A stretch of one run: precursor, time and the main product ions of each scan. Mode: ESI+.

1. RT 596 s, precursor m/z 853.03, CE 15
(76.94, 43)
(89.59, 100)
(96.00, 87)
(120.08, 51)
(169.13, 38)
(441.20, 41)
(635.93, 44)
(691.88, 34)
(726.35, 40)
(771.69, 37)
(802.08, 38)
(823.49, 40)
(823.55, 48)
(829.32, 43)
(840.11, 41)
(842.26, 35)
(844.42, 51)
(850.93, 47)

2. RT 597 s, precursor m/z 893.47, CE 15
(84.08, 41)
(120.08, 47)
(335.02, 40)
(697.71, 55)
(742.67, 62)
(743.60, 46)
(746.65, 54)
(811.40, 55)
(840.18, 45)
(864.08, 61)
(868.43, 68)
(869.40, 62)
(883.24, 100)
(886.19, 64)
(891.62, 58)
(891.77, 58)
(893.75, 51)
(893.84, 87)

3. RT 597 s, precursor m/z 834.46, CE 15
(86.10, 40)
(112.99, 32)
(516.32, 38)
(567.98, 33)
(613.28, 41)
(632.47, 57)
(650.16, 43)
(736.78, 53)
(748.77, 100)
(761.87, 35)
(794.43, 78)
(808.20, 43)
(811.42, 61)
(816.75, 43)
(824.06, 43)
(828.14, 68)
(832.12, 42)
(834.21, 53)

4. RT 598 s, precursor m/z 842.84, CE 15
(84.08, 78)
(86.10, 74)
(579.29, 63)
(660.81, 71)
(667.36, 63)
(673.90, 84)
(706.78, 88)
(709.72, 78)
(714.89, 75)
(769.40, 87)
(770.91, 100)
(773.71, 70)
(793.43, 92)
(813.15, 96)
(827.11, 87)
(828.98, 74)
(837.85, 69)
(840.26, 66)

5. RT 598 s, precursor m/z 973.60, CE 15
(571.84, 43)
(730.00, 44)
(738.23, 40)
(766.74, 44)
(801.01, 40)
(803.55, 38)
(814.94, 80)
(830.22, 62)
(861.16, 65)
(862.60, 43)
(863.11, 47)
(864.32, 71)
(882.97, 100)
(887.55, 71)
(891.51, 61)
(903.26, 62)
(961.03, 38)
(973.81, 46)

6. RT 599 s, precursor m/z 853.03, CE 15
(74.06, 41)
(84.08, 70)
(129.10, 62)
(243.16, 43)
(412.22, 42)
(616.09, 48)
(657.72, 42)
(658.60, 51)
(672.14, 76)
(732.92, 41)
(753.83, 49)
(775.03, 58)
(778.00, 61)
(792.31, 45)
(807.77, 52)
(821.05, 45)
(822.38, 100)
(849.41, 44)

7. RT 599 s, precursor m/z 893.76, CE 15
(70.14, 53)
(70.86, 71)
(100.61, 53)
(101.83, 56)
(111.54, 70)
(223.21, 55)
(438.36, 64)
(798.36, 60)
(801.77, 60)
(810.76, 59)
(822.24, 96)
(829.70, 62)
(841.17, 83)
(844.77, 68)
(846.48, 68)
(885.34, 84)
(886.78, 49)
(889.15, 100)

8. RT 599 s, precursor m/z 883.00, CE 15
(84.08, 54)
(516.74, 74)
(697.01, 64)
(764.56, 55)
(764.61, 59)
(765.25, 50)
(768.02, 54)
(792.90, 60)
(809.40, 58)
(817.44, 89)
(819.57, 100)
(824.85, 51)
(855.26, 95)
(857.06, 59)
(862.16, 83)
(872.39, 65)
(879.63, 54)
(880.57, 62)

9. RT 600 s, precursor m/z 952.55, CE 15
(129.10, 48)
(134.53, 67)
(210.67, 50)
(601.15, 100)
(821.96, 39)
(876.58, 42)
(878.36, 57)
(881.93, 39)
(906.87, 61)
(918.40, 38)
(925.73, 62)
(926.13, 57)
(938.68, 52)
(949.42, 75)
(951.05, 95)
(952.21, 41)
(952.22, 38)
(952.57, 41)

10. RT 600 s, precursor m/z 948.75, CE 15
(141.66, 37)
(211.64, 86)
(721.03, 42)
(791.79, 75)
(792.94, 45)
(801.05, 54)
(816.39, 39)
(822.10, 83)
(847.09, 40)
(850.21, 73)
(863.41, 56)
(893.37, 42)
(895.32, 47)
(919.63, 41)
(921.50, 44)
(928.52, 100)
(929.30, 55)
(945.32, 69)

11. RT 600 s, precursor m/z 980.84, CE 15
(657.09, 53)
(672.68, 54)
(778.96, 57)
(787.30, 69)
(829.17, 53)
(838.65, 72)
(892.34, 68)
(913.54, 100)
(916.86, 65)
(953.47, 55)
(959.41, 78)
(966.34, 76)
(972.00, 72)
(973.59, 76)
(975.39, 81)
(975.86, 97)
(976.70, 58)
(980.72, 99)

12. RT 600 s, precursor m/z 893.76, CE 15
(120.08, 30)
(299.19, 28)
(553.31, 24)
(729.49, 100)
(754.18, 34)
(783.14, 25)
(851.96, 32)
(862.03, 36)
(866.71, 32)
(867.02, 29)
(875.44, 26)
(879.91, 31)
(885.50, 37)
(889.16, 42)
(890.50, 35)
(892.26, 65)
(893.41, 61)
(893.77, 53)

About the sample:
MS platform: Waters SYNAPT G2-S
